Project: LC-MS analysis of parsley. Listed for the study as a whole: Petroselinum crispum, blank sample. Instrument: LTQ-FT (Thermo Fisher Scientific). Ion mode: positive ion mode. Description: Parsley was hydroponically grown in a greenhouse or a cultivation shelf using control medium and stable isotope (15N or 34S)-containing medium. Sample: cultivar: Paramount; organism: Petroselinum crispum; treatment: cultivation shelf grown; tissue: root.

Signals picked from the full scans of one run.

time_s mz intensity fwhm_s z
1217 561.1956 3.4e4 19 -
1217 1120.6096 3.3e4 12 -
1217 614.3090 3.1e4 9 -
1217 673.2207 3.0e4 19 -
1217 750.2051 3.0e4 19 -
1217 959.6763 2.9e4 21 -
1219 210.0607 8.7e4 9 -
1219 631.0068 8.5e4 9 1
1219 193.0342 6.0e4 7 -
1219 402.0874 5.5e4 9 -
1219 321.0926 5.2e4 7 -
1219 614.2962 4.7e4 16 -
1219 193.0334 4.6e4 7 -
1219 691.0810 4.0e4 13 -
1219 552.8687 3.8e4 13 -
1219 385.0609 3.2e4 5 -
1221 437.9723 8.0e4 13 -
1221 324.1286 7.4e4 13 -
1221 409.0188 5.2e4 13 -
1221 438.9801 4.9e4 13 1
1221 601.0458 3.4e4 10 -
1221 562.1973 3.2e4 17 1
1221 322.0766 2.9e4 9 -
1224 749.1550 3.5e4 16 1
1226 778.1090 4.6e4 17 1
1226 571.1265 4.3e4 20 1
1249 307.0830 4.1e4 15 -
1251 613.1589 4.0e4 17 1
1251 477.1514 2.9e4 17 1
1270 516.2282 4.5e4 16 1
1270 339.0920 3.8e4 16 1
1272 423.0897 3.1e4 22 -
1274 786.2866 8.8e4 16 1
1274 763.2266 3.0e4 22 1
1280 259.0923 6.8e4 20 1
1280 614.3032 3.1e4 64 -
1286 614.3156 3.3e4 12 -
1286 417.1963 3.2e4 20 1
1288 700.2866 3.4e4 162 1
1292 379.0998 6.7e4 172 1
1292 470.1079 2.9e4 18 1
1307 487.2131 4.5e4 160 1
1320 386.2018 4.8e4 123 1
1343 719.2368 5.7e4 133 -
1345 703.2626 4.6e4 123 -
1367 699.3105 9.8e4 120 -
1411 464.1758 7.0e4 10 1
1428 502.2488 7.9e4 10 1
1430 388.1810 7.4e4 12 1
1440 614.3211 3.0e4 38 -
1442 182.0811 6.5e4 20 1
1442 524.1966 5.6e4 18 1
1442 182.0805 5.5e4 18 1
1442 660.2121 3.9e4 20 1
1495 363.1260 4.7e4 8 1
1497 470.1867 5.5e4 6 1
1497 487.2135 3.1e4 23 -
1499 386.2021 1.1e5 21 1
1499 734.1934 8.5e4 18 -
1499 538.1726 7.8e4 16 2
1499 552.8797 4.4e4 16 -
1499 693.2611 2.9e4 16 2
1499 789.8193 2.8e4 16 -
1501 878.3100 1.3e5 14 2
1501 379.1001 1.2e5 18 1
1501 708.2411 1.1e5 16 2
1501 1048.3798 1.1e5 12 2
1501 830.3515 1.1e5 8 1
1501 737.2719 1.0e5 10 1
1501 490.2131 9.2e4 8 1
1501 681.2822 9.0e4 10 1
1501 549.2394 8.9e4 12 1
1501 1074.3320 8.0e4 16 1
1501 1218.4490 7.4e4 10 1
1501 1045.3787 7.3e4 14 1
1501 341.1443 7.3e4 12 1
1501 877.8069 6.8e4 12 -
1501 813.3250 6.2e4 10 1
1501 863.3302 6.1e4 14 2
1501 962.3951 6.1e4 10 1
1501 1218.9514 5.4e4 12 1
1501 427.1449 5.1e4 10 -
1501 614.3092 5.1e4 19 -
1501 1378.5859 4.9e4 10 1
1501 363.1262 4.9e4 14 1
1501 622.2560 4.4e4 8 1
1501 691.0955 4.4e4 17 -
1501 530.1866 4.0e4 18 2
1501 1047.8776 3.9e4 12 -
1501 945.3673 3.9e4 8 1
1501 1033.3998 3.7e4 12 2
1501 1040.3946 3.7e4 10 2
1501 869.3153 2.9e4 8 -
1504 962.2455 5.5e4 18 -
1504 964.8254 5.4e4 18 -
1504 700.2558 5.3e4 12 2
1504 870.3242 5.0e4 14 2
1504 843.0971 4.4e4 18 -
1504 259.0813 4.1e4 14 -
1504 967.4188 3.8e4 18 -
1504 750.2044 3.7e4 23 -
1504 560.3226 3.7e4 18 -
1504 673.2218 3.6e4 18 -
1504 473.2425 3.3e4 8 -
1504 1127.6356 3.2e4 16 -
1504 1379.0876 3.1e4 10 2
1504 675.7500 3.0e4 18 -
1504 519.2119 3.0e4 18 2
1504 748.6439 2.9e4 20 -
1504 677.0212 2.9e4 18 -
1506 705.2400 6.7e4 18 -
1506 614.2986 6.5e4 16 -
1506 691.0826 5.7e4 12 -
1506 562.9521 5.6e4 18 -
1506 517.7181 5.5e4 18 -
1506 878.2661 5.3e4 21 1
1506 552.8685 5.2e4 10 -
1506 561.1963 5.0e4 18 -
1506 959.6794 4.7e4 18 -
1506 1120.6130 4.2e4 18 -
1506 614.7398 4.0e4 18 -
1506 612.6468 3.5e4 18 -
1506 1124.1136 3.4e4 18 -
1506 1122.3598 3.2e4 16 -
1506 502.6106 3.1e4 16 -
1506 747.0898 3.0e4 23 -
1506 789.8053 3.0e4 12 -
1506 1105.7027 2.9e4 6 -
1506 563.8342 2.9e4 18 -
1506 735.1961 2.9e4 16 -
1509 756.3131 5.6e4 16 1
1518 496.1657 2.9e4 17 1
1521 360.2068 3.8e4 9 2
1521 614.3288 3.3e4 11 -
1523 389.2096 6.5e4 14 2
1523 552.8960 2.9e4 11 -
1525 203.2229 3.0e4 9 -
1532 383.1444 6.8e4 12 1
1532 339.0919 3.1e4 38 1
1534 416.1757 1.0e5 36 1
1541 422.1109 1.3e5 11 1
1564 358.1705 5.9e4 14 1
1574 608.1750 4.9e4 25 1
1580 496.1656 8.2e4 13 1
1583 339.0919 4.5e4 15 1
1606 350.0900 3.6e4 19 1
1621 608.1749 9.7e4 13 1
1640 474.1812 1.2e5 26 1
1640 411.1130 4.4e4 26 1
1647 312.1286 4.6e4 17 1
1659 958.2880 3.6e4 17 1
1661 425.0923 7.9e4 21 1
1661 471.1341 3.6e4 21 1
1663 614.3160 3.0e4 24 -
1665 842.3133 8.9e4 14 1
1668 355.1592 2.9e4 10 1
1670 400.2176 6.4e4 18 1
1670 393.1155 3.4e4 20 -
1672 615.1709 4.1e4 20 1
1672 295.1022 3.9e4 22 1
1672 692.8384 3.2e4 12 2
1673 474.1814 8.3e4 12 1
1673 515.7623 6.2e4 12 1
1673 666.2811 6.0e4 14 1
1673 411.1132 3.4e4 12 1
1673 614.3046 3.2e4 8 -
1675 323.2157 3.1e4 10 -
1683 746.2795 3.5e4 16 1
1683 614.2923 3.3e4 20 -
1689 515.7623 8.5e4 10 2
1691 692.8387 6.2e4 8 2
1693 842.3137 9.0e4 12 1
1693 400.2176 8.2e4 14 1
1693 295.1023 5.5e4 14 1
1693 527.1059 4.5e4 16 1
1693 425.0925 4.4e4 12 1
1693 355.1597 3.8e4 14 -
1693 731.2943 3.5e4 14 1
1693 762.2242 3.2e4 10 1
1693 377.1417 3.0e4 16 1
1695 393.1155 4.8e4 14 1
1695 484.2023 3.6e4 14 1
1695 747.2685 3.6e4 12 1
1695 691.1051 3.0e4 18 -
1697 636.2133 2.9e4 16 1
1699 614.3230 3.3e4 35 -
1706 490.2126 5.3e4 13 1
1706 468.1859 5.2e4 10 1
1707 638.2647 4.7e4 10 1
1713 614.3102 4.3e4 11 -
1713 177.0536 2.9e4 7 1
1717 305.1856 5.7e4 11 1
1717 177.0539 4.6e4 13 1
1717 962.2456 4.4e4 58 -
1717 177.0546 4.1e4 11 1
1717 843.0972 3.2e4 105 -
1717 959.6801 3.1e4 103 -
1718 552.8688 3.8e4 13 -
1718 691.0812 3.8e4 17 -
1718 747.0900 3.0e4 58 -
1720 308.6571 7.0e4 10 2
1720 614.3047 4.5e4 23 -
1720 552.8744 4.0e4 15 -
1720 691.0926 4.0e4 43 -
1722 455.7045 1.0e5 14 1
1724 602.7516 8.2e4 12 2
1724 614.2862 3.7e4 16 -
1724 691.0676 3.1e4 13 -
1727 277.0916 5.4e4 16 1
1727 543.1549 3.7e4 13 1
1727 749.7983 3.6e4 11 2
1727 627.1523 3.5e4 15 -
1729 770.1780 5.6e4 21 1
1729 614.3118 4.0e4 10 -
1729 552.8810 3.2e4 20 -
1731 754.2755 4.2e4 15 1
1731 490.2124 3.1e4 12 -
1733 460.1723 2.9e4 26 1
1735 638.2649 5.0e4 12 1
1737 520.2382 6.2e4 14 1
1737 614.2768 3.7e4 14 -
1737 552.8515 3.3e4 6 -
1739 166.0856 4.8e4 16 -
1739 166.0862 3.8e4 16 -
1739 550.2485 3.2e4 12 -
1739 691.0772 2.9e4 16 -
1741 547.2489 5.0e4 10 1
1741 518.2227 2.9e4 16 1
1743 482.2015 3.3e4 12 -
1747 600.2277 4.3e4 12 1
1751 277.0913 3.9e4 8 1
1751 614.3155 3.6e4 13 -
1752 606.2232 7.5e4 13 1
1754 589.1967 8.1e4 13 1
1754 602.7517 6.6e4 9 2
1756 455.7044 6.2e4 9 2
1756 614.3270 5.0e4 17 -
1756 552.8953 4.5e4 7 -
1756 517.7182 4.4e4 58 -
1756 519.2119 4.0e4 57 1
1756 562.9520 3.9e4 57 -
1756 967.4184 3.8e4 60 -
1756 691.1115 3.6e4 9 -
1756 516.9746 3.6e4 57 -
1756 308.6571 3.1e4 11 2
1756 562.0730 3.1e4 58 -
1756 1120.6129 3.0e4 13 -
1756 673.2219 3.0e4 57 -
1756 1124.1132 2.9e4 53 -
1758 964.8252 4.6e4 58 -
1758 691.1230 4.5e4 11 -
1758 750.2044 3.8e4 57 -
1758 502.6372 3.0e4 8 -
1760 614.3368 3.9e4 18 -
1760 552.9083 3.3e4 19 -
1781 532.2232 3.1e4 13 1
1798 220.1178 5.1e4 17 1
1802 220.1178 6.1e4 12 1
1805 220.1169 3.5e4 21 1
1823 494.1863 6.1e4 17 1
1826 582.1660 3.7e4 15 1
1843 842.3494 2.9e4 13 1
1845 339.0918 4.1e4 15 -
1857 480.1708 3.6e4 13 1
1864 339.0919 3.0e4 19 1
1868 474.2540 1.2e5 17 1
1868 467.1520 6.0e4 17 1
1868 451.1782 3.6e4 17 1
1874 552.1918 3.0e4 15 1
1879 502.1760 8.8e4 15 1
1894 464.1757 4.2e4 15 1
1898 582.1659 1.0e5 15 1
1904 474.1727 4.0e4 17 1
1913 480.2196 3.1e4 32 1
1941 520.1655 4.1e4 15 1
1949 442.1915 6.7e4 34 1
1951 413.1411 1.2e5 23 1
1972 480.1706 9.5e4 13 1
1975 326.1443 5.2e4 32 1
1981 450.1965 7.3e4 31 1
1989 468.2335 3.3e4 11 1
1996 575.1963 5.7e4 24 1
1996 610.2335 4.3e4 24 1
1998 667.2337 6.4e4 12 1
1998 205.0965 2.9e4 10 -
2000 637.2596 9.6e4 14 1
2000 614.3123 2.9e4 8 -
2002 188.0701 2.9e4 16 -
2006 567.2541 5.7e4 18 1
2010 205.0961 1.3e5 14 -
2012 797.2960 5.5e4 14 1
2014 623.2072 3.3e4 17 1
2018 552.8910 4.5e4 14 -
2020 188.0698 8.5e4 16 1
2020 614.2991 4.8e4 15 -
2020 691.0834 4.2e4 15 -
2020 552.8696 4.1e4 10 -
2020 595.3733 3.2e4 28 1
2022 409.1865 8.9e4 14 1
2022 188.0705 8.1e4 20 1
2024 655.2698 1.0e5 24 1
2024 589.2055 6.4e4 26 1
2024 817.2655 4.0e4 14 1
2024 733.3384 3.4e4 12 1
2026 614.3163 4.7e4 30 -
2026 691.1022 3.8e4 24 -
2026 552.8848 3.6e4 24 -
2026 687.3327 3.4e4 18 1
2028 416.1184 8.8e4 32 1
2028 649.2959 5.4e4 11 1
2030 614.3072 4.0e4 32 -
2030 254.0657 3.8e4 20 -
2036 339.0919 5.0e4 22 1
2040 613.1759 5.3e4 24 1
2040 984.3191 3.0e4 15 1
2042 389.1076 3.0e4 15 1
2044 538.1762 1.2e5 17 1
2044 406.1340 2.9e4 19 1
2046 254.0657 3.9e4 10 1
2048 879.2872 3.9e4 29 -
2050 984.3555 3.5e4 19 -
2052 893.2913 3.3e4 27 1
2055 910.3186 5.7e4 29 -
2055 576.1920 4.5e4 29 -
2055 447.1493 3.3e4 31 1
2063 386.2018 7.2e4 27 1
2063 359.1333 5.8e4 25 1
2067 436.1810 3.7e4 19 1
2078 1093.7579 3.6e4 11 2
2085 318.1181 4.3e4 32 -
2085 729.2230 4.1e4 19 1
2091 614.3098 3.1e4 23 -
2093 566.2438 4.1e4 25 1
2099 351.1772 1.3e5 30 1
2099 516.1973 5.8e4 25 1
2105 536.1609 3.0e4 17 -
2112 697.2332 3.3e4 25 1
2112 580.1871 3.1e4 25 1
2114 323.1963 3.9e4 14 -
2122 478.2214 8.1e4 21 1
2126 665.2279 1.1e5 21 1
2135 434.2017 3.7e4 25 1
2137 337.1755 6.5e4 25 1
2141 421.1999 3.2e4 21 1
2149 566.1712 3.1e4 20 1
2155 379.2701 3.2e4 14 1
2157 471.2433 7.2e4 16 1
2167 477.1792 3.3e4 29 -
2170 502.2490 8.0e4 31 -
2170 661.1969 6.4e4 21 1
2170 696.2339 4.9e4 21 1
2170 682.2548 4.8e4 21 1
2172 665.2282 3.4e4 19 1
2174 754.2763 3.5e4 19 1
2178 768.2552 7.0e4 21 1
2180 516.1919 4.2e4 25 1
2184 614.3206 3.1e4 12 -
2188 541.2612 4.3e4 19 1
2188 473.1901 3.3e4 12 2
2191 487.1919 5.1e4 15 1
2191 478.1373 3.9e4 25 1
2191 504.2184 3.0e4 15 1
2191 516.2284 3.0e4 21 1
2199 684.2707 2.9e4 18 1
2202 727.2074 9.0e4 18 1
2209 753.2446 4.8e4 21 1
2209 591.1914 4.1e4 19 1
2209 614.3048 3.1e4 15 -
2225 480.2435 1.0e5 40 1
2232 614.3229 3.9e4 35 -
2232 492.2073 3.1e4 25 1
2232 538.2127 3.1e4 25 1
2234 536.1971 1.0e5 27 1
2234 519.1705 3.7e4 25 -
2236 768.2553 1.2e5 19 1
2236 659.8187 4.4e4 13 2
2238 751.2290 3.6e4 19 1
2240 532.2022 4.5e4 17 1
2244 614.3027 3.4e4 25 -
2251 534.1815 4.8e4 25 1
2253 528.1921 3.3e4 25 1
2255 697.1603 8.6e4 19 1
2255 356.1159 5.0e4 16 -
2259 482.2592 4.4e4 23 -
2259 552.8971 3.1e4 23 -
2261 553.2753 5.2e4 21 1
2261 614.3291 4.2e4 23 -
2263 478.1915 7.2e4 27 1
2263 561.1958 3.4e4 41 1
2263 614.2879 3.3e4 6 -
2271 614.3047 3.3e4 17 -
2271 552.8779 2.9e4 21 -
2273 783.2336 4.6e4 22 1
2273 818.2709 3.8e4 24 1
2282 566.2075 8.7e4 24 1
2283 691.1033 3.0e4 22 -
2285 614.3133 3.7e4 24 -
2285 552.8840 3.3e4 26 -
2287 380.1911 4.6e4 16 -
2291 915.3500 4.7e4 12 1
